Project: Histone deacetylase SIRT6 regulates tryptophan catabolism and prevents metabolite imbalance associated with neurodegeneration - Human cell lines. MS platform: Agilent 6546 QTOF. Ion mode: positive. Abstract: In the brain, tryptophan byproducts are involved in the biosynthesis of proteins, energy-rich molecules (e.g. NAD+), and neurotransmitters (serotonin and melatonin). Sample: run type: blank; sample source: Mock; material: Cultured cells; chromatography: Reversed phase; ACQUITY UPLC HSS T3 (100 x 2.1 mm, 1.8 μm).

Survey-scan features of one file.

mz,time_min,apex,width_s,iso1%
784.488,8.24,3.3e4,5,-
586.833,8.24,2.0e4,6,62
504.300,8.24,2.0e4,5,-
584.355,8.24,1.7e4,6,53
990.874,8.24,1.2e4,16,-
589.310,8.24,1.2e4,6,-
838.074,8.24,1.2e4,25,-
932.708,8.24,1.2e4,9,-
872.869,8.24,1.1e4,30,-
872.745,8.24,9.5e3,10,-
992.496,8.24,9.3e3,19,-
445.749,8.26,6.2e4,5,59
443.272,8.26,5.5e4,5,46
123.044,8.26,3.0e4,5,-
582.333,8.26,2.7e4,9,-
590.847,8.26,2.0e4,9,72
593.826,8.26,1.1e4,6,-
776.030,8.26,1.1e4,21,-
910.819,8.26,1.1e4,16,-
748.388,8.26,1.1e4,15,-
609.824,8.26,9.5e3,8,-
612.301,8.26,9.4e3,8,-
608.845,8.28,2.1e4,6,56
805.878,8.28,1.2e4,18,-
606.870,8.28,1.1e4,8,-
776.069,8.28,9.8e3,23,-
611.324,8.28,9.7e3,5,-
776.107,8.28,9.5e3,19,-
869.890,8.28,9.4e3,30,-
776.143,8.28,9.3e3,29,-
621.373,8.30,7.1e4,9,68
244.074,8.30,6.2e4,9,-
194.116,8.30,6.2e4,15,-
626.329,8.30,5.8e4,9,54
172.133,8.30,4.7e4,10,-
414.761,8.30,4.1e4,5,-
406.247,8.30,2.9e4,5,-
428.230,8.30,2.4e4,5,-
417.238,8.30,1.9e4,5,-
303.159,8.30,1.5e4,5,-
